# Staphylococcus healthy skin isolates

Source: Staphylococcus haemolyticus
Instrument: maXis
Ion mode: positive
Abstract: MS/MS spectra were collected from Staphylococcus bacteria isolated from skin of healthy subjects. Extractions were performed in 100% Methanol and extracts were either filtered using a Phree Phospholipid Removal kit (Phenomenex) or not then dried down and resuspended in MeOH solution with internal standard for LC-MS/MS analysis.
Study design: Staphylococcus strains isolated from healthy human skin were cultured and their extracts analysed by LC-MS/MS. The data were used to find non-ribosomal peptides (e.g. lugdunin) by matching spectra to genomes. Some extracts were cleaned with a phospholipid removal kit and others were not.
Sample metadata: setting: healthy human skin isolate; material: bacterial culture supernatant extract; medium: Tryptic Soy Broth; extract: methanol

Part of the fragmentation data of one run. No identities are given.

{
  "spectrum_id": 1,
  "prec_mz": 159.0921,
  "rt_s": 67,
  "mz_values": [132.076, 142.063, 117.053, 116.058, 131.065, 83.959],
  "intensity_values": [100, 33, 21, 13, 11, 11]
}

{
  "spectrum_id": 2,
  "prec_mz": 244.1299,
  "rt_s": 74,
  "mz_values": [244.129, 146.065, 120.082, 197.164, 86.099, 227.142, 226.160, 129.104, 121.061, 147.076, 201.067, 98.094, 226.119, 200.091, 194.116, 143.078, 128.111, 183.148, 211.147, 197.130, 198.128, 229.115],
  "intensity_values": [100, 33, 23, 20, 20, 16, 14, 13, 12, 12, 12, 12, 11, 11, 10, 10, 10, 10, 10, 10, 9, 9]
}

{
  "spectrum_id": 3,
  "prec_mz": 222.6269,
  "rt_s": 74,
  "mz_values": [130.051, 173.128, 201.127, 185.165, 213.162, 185.126, 101.071, 126.062, 85.050, 214.114, 175.097, 167.094, 147.079, 168.101, 199.108, 201.059, 131.053, 153.975, 166.129, 115.089, 128.064, 134.087],
  "intensity_values": [100, 96, 57, 40, 39, 31, 28, 27, 25, 24, 24, 22, 20, 20, 20, 20, 19, 17, 16, 16, 16, 16]
}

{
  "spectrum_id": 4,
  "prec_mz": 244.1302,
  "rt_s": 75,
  "mz_values": [244.131, 227.103, 115.088, 98.061, 130.095, 147.078, 95.060, 147.116, 213.109, 167.087, 86.093, 191.097, 132.060, 135.090, 112.075, 121.083, 217.081, 129.085, 153.090, 196.158, 116.075, 104.050],
  "intensity_values": [100, 17, 12, 12, 10, 10, 10, 10, 9, 9, 9, 9, 9, 9, 8, 8, 8, 8, 8, 8, 7, 7]
}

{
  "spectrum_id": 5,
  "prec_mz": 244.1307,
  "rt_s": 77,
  "mz_values": [244.130, 112.089, 102.041, 175.120, 180.090, 217.141, 147.116, 86.088, 146.061, 181.099, 145.999, 180.115, 195.063, 226.154, 240.133, 174.057, 114.068, 184.155, 203.065, 242.188, 199.095, 228.063],
  "intensity_values": [100, 26, 24, 23, 22, 20, 19, 18, 18, 18, 18, 18, 17, 17, 17, 17, 15, 15, 15, 14, 14, 13]
}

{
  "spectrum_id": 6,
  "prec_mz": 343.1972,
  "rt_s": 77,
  "mz_values": [110.072, 171.112, 267.134, 244.163, 239.143, 309.145, 212.104, 262.136, 245.175, 268.162, 341.220, 326.185, 106.051, 86.097, 215.140, 201.113, 325.186, 310.153, 244.132, 129.102, 127.088, 187.146],
  "intensity_values": [100, 92, 84, 83, 82, 81, 77, 67, 59, 57, 55, 50, 49, 49, 49, 47, 47, 46, 46, 44, 44, 42]
}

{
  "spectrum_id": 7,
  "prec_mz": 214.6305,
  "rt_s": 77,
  "mz_values": [130.049, 185.124, 84.047, 213.122, 197.129, 147.086, 196.118, 166.124, 197.040, 213.088, 148.080, 199.056, 147.118, 183.154, 187.145, 157.130, 166.107, 168.107, 196.144, 178.127, 169.105, 115.080],
  "intensity_values": [100, 56, 44, 42, 37, 35, 34, 28, 28, 26, 26, 26, 25, 24, 24, 23, 23, 22, 22, 20, 20, 18]
}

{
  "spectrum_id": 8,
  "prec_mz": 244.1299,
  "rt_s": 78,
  "mz_values": [173.134, 147.105, 181.065, 104.049, 130.053, 143.079, 126.052, 185.074, 168.158, 197.077, 142.033, 147.087, 226.138, 120.085, 171.068, 228.089, 146.064, 217.129, 132.105, 198.131, 158.098, 175.121],
  "intensity_values": [100, 82, 77, 71, 69, 65, 61, 60, 56, 55, 54, 54, 54, 53, 53, 51, 50, 50, 49, 49, 48, 48]
}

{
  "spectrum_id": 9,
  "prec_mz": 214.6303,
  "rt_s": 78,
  "mz_values": [130.050, 185.131, 168.101, 183.147, 115.088, 171.113, 169.129, 84.044, 195.107, 125.110, 157.137, 143.119, 187.107, 129.998, 172.123, 116.093, 166.118, 213.095, 213.081, 169.100, 150.066, 127.085],
  "intensity_values": [100, 31, 24, 20, 18, 17, 15, 15, 15, 12, 12, 11, 11, 11, 11, 10, 10, 10, 9, 9, 9, 8]
}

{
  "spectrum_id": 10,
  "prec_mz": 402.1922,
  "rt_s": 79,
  "mz_values": [148.064, 332.147, 235.094, 203.107, 201.125, 333.155, 188.073, 373.179, 102.059, 185.100, 400.212, 229.120, 173.093, 314.136, 328.673, 286.150, 205.108, 203.139, 217.080, 393.198, 314.172, 167.092],
  "intensity_values": [100, 99, 64, 33, 27, 27, 25, 25, 22, 22, 20, 19, 18, 17, 17, 15, 14, 14, 13, 12, 11, 11]
}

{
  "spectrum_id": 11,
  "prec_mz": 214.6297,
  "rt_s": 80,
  "mz_values": [130.053, 185.131, 157.136, 213.090, 181.099, 86.092, 182.102, 131.052, 110.069, 200.143, 131.118, 213.122, 183.145, 84.035, 187.103, 141.136],
  "intensity_values": [100, 39, 24, 23, 20, 19, 17, 17, 17, 15, 15, 14, 10, 10, 8, 4]
}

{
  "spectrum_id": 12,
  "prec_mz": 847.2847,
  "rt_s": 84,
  "mz_values": [847.285, 474.176, 328.124, 808.006, 276.132, 282.111, 244.133, 749.305, 259.106, 345.143, 258.108, 147.079, 603.240, 310.103, 602.243, 475.199, 165.103, 750.303, 414.231, 198.083, 231.114, 456.188],
  "intensity_values": [100, 17, 14, 11, 11, 10, 9, 8, 7, 7, 7, 6, 5, 5, 5, 5, 5, 4, 4, 4, 4, 4]
}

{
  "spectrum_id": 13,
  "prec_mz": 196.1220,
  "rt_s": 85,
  "mz_values": [120.081, 121.082, 177.100, 169.088, 141.134, 125.076, 120.047, 147.123, 169.133, 179.120, 141.042, 179.208, 171.048],
  "intensity_values": [100, 24, 18, 14, 12, 11, 8, 8, 8, 8, 8, 7, 5]
}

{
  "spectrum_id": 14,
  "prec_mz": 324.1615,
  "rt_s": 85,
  "mz_values": [272.135, 229.152, 183.149, 301.156, 213.122, 166.064, 166.084, 213.081, 227.115, 183.128, 244.163, 211.146, 201.126, 200.139, 255.106, 120.082, 104.053, 112.090, 116.073, 159.079, 280.130, 86.094],
  "intensity_values": [100, 26, 25, 23, 22, 16, 12, 12, 11, 11, 10, 10, 10, 9, 9, 9, 8, 8, 8, 8, 8, 7]
}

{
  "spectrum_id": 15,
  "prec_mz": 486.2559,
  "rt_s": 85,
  "mz_values": [229.155, 486.255, 258.110, 245.117, 230.155, 244.132, 260.167, 244.164, 147.080, 332.148, 286.176, 468.260, 468.229, 484.235, 229.100, 215.136, 102.058, 287.172, 209.092, 169.098, 203.102, 484.185],
  "intensity_values": [100, 51, 20, 19, 15, 11, 11, 9, 8, 8, 8, 7, 7, 6, 6, 6, 6, 6, 5, 5, 5, 5]
}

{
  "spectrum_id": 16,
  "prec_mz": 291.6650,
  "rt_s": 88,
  "mz_values": [215.139, 240.135, 129.104, 118.086, 240.100, 283.152, 219.157, 169.135, 247.154, 129.063, 226.152, 212.107, 260.145, 275.163, 254.147, 195.080, 221.178, 222.127, 245.150, 216.145, 165.136, 223.071],
  "intensity_values": [100, 62, 56, 50, 49, 47, 37, 22, 21, 20, 18, 15, 15, 13, 13, 12, 11, 11, 11, 10, 9, 9]
}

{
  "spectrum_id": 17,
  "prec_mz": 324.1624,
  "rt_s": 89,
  "mz_values": [272.139, 229.158, 301.163, 213.125, 207.112, 211.141, 166.086, 200.145, 183.150, 273.144, 235.108, 244.166, 271.141, 281.141, 159.077, 112.089, 292.176, 166.050, 293.170, 293.146, 242.114, 210.090],
  "intensity_values": [100, 79, 51, 48, 42, 33, 28, 26, 24, 23, 22, 21, 19, 19, 18, 18, 18, 18, 18, 17, 17, 17]
}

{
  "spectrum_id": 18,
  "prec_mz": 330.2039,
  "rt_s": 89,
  "mz_values": [330.202, 217.117, 227.175, 215.105, 211.141, 86.099, 243.128, 187.108, 199.179, 227.098, 185.131, 312.195, 120.068, 218.108, 183.147, 247.200, 215.132, 314.168, 228.124, 219.123, 187.141, 244.165],
  "intensity_values": [100, 72, 18, 17, 16, 14, 9, 9, 8, 8, 7, 7, 6, 6, 6, 6, 6, 5, 5, 5, 4, 4]
}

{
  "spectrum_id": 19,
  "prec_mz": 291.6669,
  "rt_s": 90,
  "mz_values": [129.102, 215.139, 240.138, 118.089, 219.161, 245.156, 260.163, 283.156, 240.107, 247.107, 247.158, 275.137, 244.168, 212.098, 169.139, 129.063, 102.054, 110.072, 251.158, 216.146, 171.111, 265.169],
  "intensity_values": [100, 85, 81, 62, 39, 36, 29, 29, 29, 29, 26, 26, 24, 23, 22, 18, 17, 16, 16, 15, 14, 13]
}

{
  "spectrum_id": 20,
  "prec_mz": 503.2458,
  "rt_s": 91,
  "mz_values": [187.107, 244.129, 503.248, 243.113, 372.151, 501.257, 344.183, 244.093, 486.212, 245.135, 133.061, 402.207, 189.085, 298.142, 201.133, 227.105, 500.280, 197.127, 296.092, 247.067, 261.145, 229.119],
  "intensity_values": [100, 78, 71, 68, 50, 44, 31, 28, 24, 22, 20, 19, 19, 19, 18, 18, 18, 16, 16, 16, 16, 15]
}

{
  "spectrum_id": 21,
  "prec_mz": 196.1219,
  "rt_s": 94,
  "mz_values": [120.082, 129.098, 103.047, 169.134, 155.081, 115.087, 187.106, 121.078, 85.062, 147.105, 160.095, 99.042, 98.063, 170.050, 129.014, 131.084, 102.052, 129.061, 148.125, 173.984],
  "intensity_values": [100, 43, 14, 13, 12, 11, 10, 10, 9, 9, 9, 9, 8, 8, 7, 7, 6, 6, 6, 6]
}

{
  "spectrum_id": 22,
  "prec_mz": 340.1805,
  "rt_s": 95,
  "mz_values": [244.130, 266.125, 323.146, 227.104, 110.072, 147.078, 245.133, 305.136, 288.111, 249.098, 155.092, 340.184, 267.133, 248.114, 130.051, 324.146, 186.088, 287.121, 306.127, 228.107, 260.111, 299.171],
  "intensity_values": [100, 33, 27, 25, 21, 20, 15, 13, 13, 10, 7, 5, 5, 5, 5, 5, 5, 5, 4, 4, 4, 4]
}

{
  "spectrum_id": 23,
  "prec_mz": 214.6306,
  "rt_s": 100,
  "mz_values": [130.050, 185.130, 157.135, 84.047, 148.079, 186.104, 168.100, 213.127, 211.148, 131.053, 213.092, 187.112, 166.126, 186.137, 101.075, 98.060, 167.124, 102.054, 170.152, 194.125, 197.072, 196.058],
  "intensity_values": [100, 53, 42, 22, 12, 11, 11, 10, 9, 9, 9, 9, 8, 8, 7, 7, 7, 7, 7, 7, 7, 6]
}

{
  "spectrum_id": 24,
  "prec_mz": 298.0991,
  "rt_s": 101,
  "mz_values": [136.064, 298.101, 229.159, 199.181, 120.084, 244.172, 166.106, 169.095, 209.093, 167.089, 166.092, 183.148, 218.143, 181.099, 231.114, 296.140, 197.093, 227.177, 157.138, 86.094, 116.066, 127.089],
  "intensity_values": [100, 89, 29, 20, 17, 16, 12, 11, 10, 10, 10, 8, 8, 6, 6, 6, 6, 6, 6, 6, 6, 6]
}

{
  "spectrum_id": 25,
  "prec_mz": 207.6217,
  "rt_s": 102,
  "mz_values": [130.052, 95.062, 192.120, 120.067, 179.096, 147.035, 84.084, 191.129, 86.092, 191.088, 194.113, 166.105, 198.112, 115.084, 143.118],
  "intensity_values": [100, 24, 20, 19, 18, 17, 15, 15, 14, 13, 12, 11, 11, 11, 9]
}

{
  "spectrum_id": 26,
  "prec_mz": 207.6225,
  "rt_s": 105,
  "mz_values": [130.052, 143.120, 189.078, 84.044, 115.091, 116.082, 147.080, 187.075, 166.121, 199.104, 198.126, 200.112, 129.096, 115.034, 169.067, 102.053, 131.046, 206.061, 101.077, 190.137, 129.069, 181.094],
  "intensity_values": [100, 32, 21, 19, 17, 16, 16, 16, 14, 13, 11, 10, 9, 9, 9, 8, 8, 8, 7, 7, 7, 7]
}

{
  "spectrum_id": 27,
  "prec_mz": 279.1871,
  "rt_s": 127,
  "mz_values": [116.071, 230.149, 129.102, 117.075, 256.166, 185.164, 86.096, 212.141, 270.180, 84.081, 279.185, 231.148],
  "intensity_values": [100, 13, 10, 7, 6, 6, 4, 4, 4, 4, 4, 3]
}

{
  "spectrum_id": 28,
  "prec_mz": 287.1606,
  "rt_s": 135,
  "mz_values": [116.071, 214.129, 169.111, 186.134, 120.080, 112.088, 197.099, 117.073, 217.132],
  "intensity_values": [100, 30, 8, 8, 6, 6, 5, 4, 3]
}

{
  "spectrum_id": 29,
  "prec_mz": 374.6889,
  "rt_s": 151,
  "mz_values": [244.166, 167.083, 233.095, 185.092, 217.134, 243.081, 245.168, 243.135, 215.088, 116.070, 261.090, 242.152, 226.155, 245.125, 147.113, 340.132, 234.096, 215.141, 168.068, 102.056, 104.052, 261.142],
  "intensity_values": [100, 61, 46, 30, 28, 24, 17, 16, 15, 14, 13, 13, 11, 10, 9, 9, 7, 6, 6, 5, 5, 4]
}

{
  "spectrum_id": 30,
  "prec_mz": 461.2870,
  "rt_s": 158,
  "mz_values": [229.155, 461.286, 251.150, 223.156, 263.140, 459.257, 230.156, 110.071, 217.133, 178.136, 252.157, 433.298, 360.194, 224.160, 183.147, 197.127, 245.126, 211.143, 229.103, 86.097, 148.064, 233.098],
  "intensity_values": [100, 52, 32, 21, 12, 9, 9, 8, 7, 7, 5, 5, 5, 4, 4, 4, 4, 4, 4, 4, 3, 3]
}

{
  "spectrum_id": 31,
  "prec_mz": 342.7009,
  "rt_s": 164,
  "mz_values": [230.114, 243.134, 213.088, 215.140, 133.062, 244.137, 231.120, 86.097, 185.165, 214.092, 213.160, 216.144, 340.187, 211.144, 183.152, 212.100, 229.155, 116.071, 329.181, 87.056],
  "intensity_values": [100, 99, 76, 48, 29, 13, 13, 11, 9, 9, 7, 7, 6, 6, 5, 5, 4, 4, 3, 3]
}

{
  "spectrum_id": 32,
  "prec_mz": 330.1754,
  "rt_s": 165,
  "mz_values": [245.113, 217.134, 246.118, 268.171, 171.112, 213.163, 120.082, 227.101, 116.076, 148.061, 328.224, 143.123, 198.131, 316.171, 175.113, 128.113, 326.199, 244.125, 185.170, 218.140, 228.132, 251.102],
  "intensity_values": [100, 24, 23, 22, 21, 21, 19, 18, 16, 13, 11, 10, 10, 10, 10, 9, 9, 8, 8, 8, 7, 7]
}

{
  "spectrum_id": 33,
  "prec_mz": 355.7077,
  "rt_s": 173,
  "mz_values": [280.167, 272.161, 116.071, 199.113, 215.142, 227.176, 238.125, 197.132, 118.088, 229.162, 209.096, 310.217, 169.135, 323.168, 227.104, 284.116, 272.116, 129.099, 185.166, 273.161, 102.053, 148.062],
  "intensity_values": [100, 89, 57, 55, 47, 47, 45, 40, 35, 34, 34, 30, 29, 29, 28, 28, 26, 25, 24, 23, 22, 22]
}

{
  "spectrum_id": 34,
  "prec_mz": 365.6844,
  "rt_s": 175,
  "mz_values": [167.084, 244.165, 116.071, 217.135, 215.084, 120.066, 243.077, 218.135, 245.124, 201.127, 147.111, 200.112, 229.121, 183.148, 243.131, 280.116, 340.139, 229.163, 193.104, 230.158, 244.090, 289.132],
  "intensity_values": [100, 85, 58, 30, 26, 25, 23, 23, 22, 21, 19, 17, 16, 15, 15, 14, 14, 13, 12, 12, 11, 11]
}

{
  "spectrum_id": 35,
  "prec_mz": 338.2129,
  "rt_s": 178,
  "mz_values": [116.071, 237.133, 166.062, 261.136, 110.072, 220.106, 117.077, 251.153, 238.138, 211.148, 86.099, 178.137, 176.125, 233.137, 279.151, 209.139, 221.119],
  "intensity_values": [100, 44, 28, 14, 10, 9, 7, 6, 6, 6, 5, 5, 5, 5, 4, 4, 4]
}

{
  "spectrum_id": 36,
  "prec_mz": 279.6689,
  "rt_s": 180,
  "mz_values": [199.146, 120.082, 166.085, 263.140, 264.145, 171.151, 195.113, 200.152, 171.123, 172.158, 180.099, 200.133, 121.082, 197.133, 183.078, 169.128, 220.152, 268.202, 214.083, 122.086, 98.101, 225.126],
  "intensity_values": [100, 81, 75, 58, 48, 47, 37, 35, 32, 30, 21, 16, 15, 14, 14, 14, 14, 13, 13, 12, 11, 11]
}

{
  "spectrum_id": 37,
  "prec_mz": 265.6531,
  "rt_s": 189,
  "mz_values": [155.081, 127.085, 120.081, 156.078, 217.120, 132.101, 256.146, 87.102, 230.160, 86.101, 172.118, 155.049, 199.128, 200.114, 245.120, 252.132, 115.933],
  "intensity_values": [100, 93, 49, 35, 34, 33, 32, 31, 30, 29, 28, 26, 26, 25, 24, 23, 8]
}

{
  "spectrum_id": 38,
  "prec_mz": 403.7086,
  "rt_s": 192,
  "mz_values": [245.114, 116.072, 219.146, 247.143, 120.080, 227.102, 318.184, 316.163, 217.135, 246.114, 169.094, 366.209, 148.061, 338.207, 288.170, 248.150, 228.121, 269.160, 189.132, 283.147, 347.207, 218.133],
  "intensity_values": [100, 34, 27, 21, 20, 16, 14, 13, 13, 8, 8, 7, 7, 7, 6, 6, 5, 5, 5, 5, 5, 5]
}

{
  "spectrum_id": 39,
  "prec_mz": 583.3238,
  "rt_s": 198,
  "mz_values": [229.157, 116.073, 230.119, 230.157, 245.116, 217.136, 116.059, 410.206, 203.106, 169.097, 244.128, 136.075, 344.185, 251.152, 342.203, 388.193, 256.138, 183.148, 231.133, 337.221, 440.280, 86.096],
  "intensity_values": [100, 67, 52, 39, 33, 28, 22, 22, 21, 19, 19, 18, 18, 16, 16, 16, 16, 15, 15, 15, 14, 13]
}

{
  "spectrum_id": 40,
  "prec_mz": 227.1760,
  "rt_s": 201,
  "mz_values": [227.179, 181.098, 163.100, 169.099, 171.124, 211.106, 182.136, 154.163, 182.150, 213.804],
  "intensity_values": [100, 47, 15, 15, 14, 13, 12, 12, 12, 7]
}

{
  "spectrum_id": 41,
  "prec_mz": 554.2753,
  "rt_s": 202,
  "mz_values": [230.115, 116.071, 231.117, 229.154, 326.207, 263.138, 183.152, 235.144, 213.086, 136.078, 337.226, 365.217, 217.132, 252.134, 215.140, 245.126, 338.224, 244.129, 261.121, 376.185, 211.143, 240.169],
  "intensity_values": [100, 46, 20, 17, 16, 14, 13, 13, 12, 11, 10, 10, 10, 9, 8, 8, 7, 7, 6, 6, 6, 6]
}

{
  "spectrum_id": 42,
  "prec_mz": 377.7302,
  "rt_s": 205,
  "mz_values": [263.141, 296.197, 229.155, 197.127, 169.136, 360.186, 116.073, 230.155, 290.139, 110.071, 264.137, 132.103, 330.171, 361.202, 120.086, 173.129, 376.228, 175.123, 280.171, 198.064, 199.143, 218.138],
  "intensity_values": [100, 97, 64, 53, 44, 40, 37, 25, 22, 22, 21, 21, 21, 20, 19, 18, 18, 17, 16, 15, 15, 15]
}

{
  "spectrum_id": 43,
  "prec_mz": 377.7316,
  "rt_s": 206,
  "mz_values": [229.155, 290.140, 282.190, 263.139, 265.164, 237.171, 245.131, 296.200, 195.148, 197.124, 169.139, 230.158, 223.145, 318.141, 376.229, 198.124, 217.136, 195.112, 362.210, 183.147, 197.099, 120.083],
  "intensity_values": [100, 27, 22, 15, 15, 15, 14, 14, 13, 13, 12, 12, 11, 11, 11, 10, 10, 9, 9, 9, 9, 8]
}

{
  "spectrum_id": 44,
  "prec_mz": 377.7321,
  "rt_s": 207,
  "mz_values": [229.156, 296.195, 265.161, 120.082, 197.096, 116.069, 230.148, 166.089, 237.153, 263.132, 290.139, 254.199, 171.145, 227.106, 197.126, 201.123, 170.126, 217.128, 245.120, 254.174, 282.183, 360.195],
  "intensity_values": [100, 54, 49, 38, 34, 32, 28, 28, 25, 25, 23, 21, 20, 20, 20, 20, 20, 19, 19, 19, 19, 18]
}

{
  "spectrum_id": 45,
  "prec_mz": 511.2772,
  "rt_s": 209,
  "mz_values": [245.109, 283.127, 116.069, 199.141, 229.143, 171.144, 244.126, 342.183, 215.128, 246.116, 396.210, 368.210, 383.220, 229.118, 409.276, 455.246, 230.113, 344.182, 183.146, 213.143, 358.200, 235.140],
  "intensity_values": [100, 34, 31, 27, 25, 23, 21, 20, 19, 17, 16, 15, 12, 11, 10, 9, 9, 9, 9, 8, 8, 8]
}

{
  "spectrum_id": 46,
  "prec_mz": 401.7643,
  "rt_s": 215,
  "mz_values": [229.153, 251.152, 364.232, 230.159, 376.199, 166.060, 235.147, 261.135, 183.153, 211.146, 252.158, 279.151, 234.121, 249.097, 245.135, 110.075, 223.157, 346.237, 116.074, 184.150, 231.167, 258.145],
  "intensity_values": [100, 61, 27, 25, 18, 12, 9, 9, 7, 7, 7, 7, 7, 7, 6, 6, 6, 6, 5, 4, 4, 4]
}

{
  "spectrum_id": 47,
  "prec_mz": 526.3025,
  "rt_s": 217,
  "mz_values": [526.305, 229.156, 395.228, 312.176, 227.152, 116.073, 413.216, 215.138, 171.092, 244.129, 158.087, 268.153, 284.178, 181.100, 245.113, 414.232, 396.242, 228.159, 245.133, 212.106, 216.146, 251.149],
  "intensity_values": [100, 46, 34, 30, 26, 20, 20, 19, 13, 13, 13, 13, 11, 11, 10, 9, 8, 8, 8, 8, 8, 7]
}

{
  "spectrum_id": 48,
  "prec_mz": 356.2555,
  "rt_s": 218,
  "mz_values": [356.254, 243.170, 116.073, 211.178, 169.137, 232.081, 229.157, 244.156, 227.177, 244.127, 132.108, 243.116, 312.122, 217.136, 206.121, 217.076, 185.052, 185.127, 237.154, 338.172, 239.091, 140.035],
  "intensity_values": [100, 65, 61, 41, 36, 31, 30, 29, 27, 26, 20, 20, 19, 19, 19, 19, 18, 18, 18, 18, 17, 16]
}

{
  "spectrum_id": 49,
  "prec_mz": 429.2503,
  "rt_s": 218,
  "mz_values": [229.155, 299.106, 429.246, 298.169, 174.057, 300.116, 227.156, 324.098, 215.142, 312.168, 316.163, 158.094, 296.112, 298.903, 230.161, 327.147, 202.033, 412.193, 119.094, 196.168, 245.124, 296.052],
  "intensity_values": [100, 57, 40, 25, 19, 13, 12, 12, 11, 10, 9, 9, 9, 8, 8, 8, 7, 7, 7, 7, 7, 7]
}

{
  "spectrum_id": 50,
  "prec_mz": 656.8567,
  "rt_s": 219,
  "mz_values": [230.114, 244.132, 229.156, 245.129, 207.083, 116.070, 344.179, 532.229, 345.185, 211.145, 383.226, 199.142, 215.138, 365.222, 583.320, 653.395, 227.107, 384.220, 584.325, 213.164, 342.184, 231.116],
  "intensity_values": [100, 91, 66, 59, 58, 30, 27, 25, 25, 24, 24, 23, 21, 20, 20, 20, 19, 18, 18, 18, 18, 18]
}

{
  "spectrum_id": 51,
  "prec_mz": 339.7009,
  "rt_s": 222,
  "mz_values": [212.119, 116.072, 325.202, 185.108, 213.122, 223.085, 244.129, 240.111, 195.091, 281.188, 117.076, 284.128, 326.204, 119.070, 280.169, 200.141, 240.071, 338.171, 197.113, 167.069, 149.030, 104.050],
  "intensity_values": [100, 76, 33, 21, 20, 12, 10, 8, 7, 7, 7, 7, 6, 5, 4, 4, 4, 4, 4, 4, 4, 3]
}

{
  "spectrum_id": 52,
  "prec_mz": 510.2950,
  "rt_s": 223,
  "mz_values": [395.225, 282.144, 116.069, 245.111, 229.156, 396.229, 199.144, 383.229, 244.166, 213.176, 171.154, 244.132, 283.151, 384.230, 395.158, 185.165, 228.142, 263.144, 183.153, 367.226, 213.157, 173.130],
  "intensity_values": [100, 99, 67, 61, 56, 54, 35, 30, 26, 23, 23, 21, 21, 21, 19, 19, 19, 18, 18, 17, 17, 16]
}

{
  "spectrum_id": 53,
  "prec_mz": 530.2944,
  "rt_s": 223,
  "mz_values": [229.154, 530.291, 215.137, 245.116, 217.135, 132.100, 226.117, 251.142, 116.074, 263.143, 211.139, 274.156, 228.136, 272.170, 528.241, 230.156, 229.115, 183.150, 284.125, 383.214, 136.077, 399.190],
  "intensity_values": [100, 46, 30, 17, 13, 13, 10, 10, 9, 9, 9, 9, 9, 8, 8, 8, 8, 8, 8, 8, 7, 7]
}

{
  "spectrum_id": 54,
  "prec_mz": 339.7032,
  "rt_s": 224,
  "mz_values": [116.072, 212.119, 325.201, 213.123, 185.108, 86.094, 326.208, 195.096, 223.095, 280.179, 183.092, 183.149, 280.150, 214.121, 308.173, 229.157, 268.105, 296.128, 327.211, 207.113, 236.131, 179.117],
  "intensity_values": [100, 76, 26, 16, 16, 14, 11, 9, 8, 8, 7, 7, 5, 5, 5, 5, 4, 4, 4, 4, 4, 4]
}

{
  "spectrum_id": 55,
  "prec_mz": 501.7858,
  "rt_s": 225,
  "mz_values": [229.155, 383.229, 213.158, 136.076, 185.167, 245.129, 286.184, 384.229, 376.218, 263.142, 251.152, 233.131, 302.153, 261.118, 116.071, 161.096, 342.181, 87.106, 356.213, 227.098, 230.158, 499.817],
  "intensity_values": [100, 45, 29, 23, 23, 18, 12, 12, 10, 9, 9, 8, 8, 8, 7, 7, 7, 7, 6, 6, 6, 6]
}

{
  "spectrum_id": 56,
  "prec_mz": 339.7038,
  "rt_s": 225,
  "mz_values": [116.071, 212.120, 325.202, 185.112, 195.093, 325.149, 223.090, 326.210, 227.123, 186.109, 229.152, 213.130, 213.093, 229.076, 110.063, 214.120, 280.184, 240.118, 286.134, 241.117, 266.154, 310.089],
  "intensity_values": [100, 68, 44, 27, 24, 18, 13, 13, 13, 12, 12, 11, 10, 9, 9, 7, 7, 7, 7, 7, 7, 7]
}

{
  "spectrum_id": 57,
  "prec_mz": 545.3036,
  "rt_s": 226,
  "mz_values": [229.155, 383.229, 201.125, 300.190, 173.129, 463.254, 286.176, 116.072, 217.133, 245.127, 230.155, 464.258, 301.194, 384.237, 183.153, 530.299, 202.130, 263.138, 235.143, 435.259, 155.082, 215.142],
  "intensity_values": [100, 88, 81, 79, 62, 40, 28, 25, 19, 18, 15, 14, 14, 14, 13, 11, 11, 10, 10, 9, 9, 8]
}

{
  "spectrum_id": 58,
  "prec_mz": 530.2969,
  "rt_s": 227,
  "mz_values": [229.155, 530.297, 230.152, 215.146, 245.116, 244.133, 229.117, 235.151, 400.187, 310.178, 213.160, 223.103, 217.134, 438.277, 325.202, 354.175, 147.052, 214.193, 200.110, 457.784, 506.105, 104.055],
  "intensity_values": [100, 44, 22, 21, 20, 13, 12, 10, 9, 9, 8, 8, 8, 8, 8, 7, 7, 7, 7, 7, 7, 7]
}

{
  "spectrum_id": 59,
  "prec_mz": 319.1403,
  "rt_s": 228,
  "mz_values": [319.142, 277.126, 231.120, 121.087, 174.051, 184.119, 259.101, 163.060, 317.139, 160.049, 175.126, 233.143, 234.151, 271.194, 206.138],
  "intensity_values": [100, 40, 18, 7, 7, 6, 6, 5, 5, 5, 5, 5, 4, 3, 3]
}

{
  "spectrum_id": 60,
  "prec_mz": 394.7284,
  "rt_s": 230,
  "mz_values": [223.145, 229.153, 279.132, 269.155, 230.131, 281.228, 186.095, 235.125, 171.028, 185.077, 350.210, 205.199, 244.100, 116.071, 252.154, 318.183, 259.148, 271.157, 375.207, 277.103, 322.222, 76.044],
  "intensity_values": [100, 41, 25, 16, 15, 14, 12, 12, 12, 11, 11, 11, 11, 10, 10, 10, 10, 10, 10, 9, 9, 9]
}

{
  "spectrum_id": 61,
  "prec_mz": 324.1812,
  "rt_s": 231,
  "mz_values": [324.181, 278.177, 279.180, 93.032, 147.078, 235.171, 278.015, 152.067, 237.136, 138.046, 235.090, 164.094, 191.132, 261.142, 122.028, 182.054, 193.098, 110.048, 114.053, 289.151, 243.127, 307.162],
  "intensity_values": [100, 30, 9, 6, 4, 4, 3, 3, 3, 3, 3, 3, 3, 3, 3, 3, 3, 2, 2, 2, 2, 2]
}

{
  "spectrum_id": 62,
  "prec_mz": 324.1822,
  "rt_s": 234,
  "mz_values": [279.176, 278.179, 244.139, 307.144, 178.070, 209.098, 255.045, 260.150, 260.198, 223.035, 219.123, 110.049, 114.054, 295.176, 280.189, 305.232, 263.807],
  "intensity_values": [100, 74, 70, 56, 52, 49, 46, 45, 45, 42, 41, 40, 36, 30, 26, 26, 18]
}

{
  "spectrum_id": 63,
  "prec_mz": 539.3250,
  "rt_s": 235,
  "mz_values": [116.076, 229.159, 228.134, 360.195, 200.143, 215.139, 233.170, 211.153, 279.169, 183.140, 365.220, 375.180, 284.117, 521.228, 421.213, 237.160, 227.155, 170.041, 233.143, 261.150, 374.213, 120.087],
  "intensity_values": [100, 96, 84, 78, 72, 63, 56, 50, 40, 37, 37, 36, 36, 36, 34, 32, 31, 31, 31, 30, 29, 29]
}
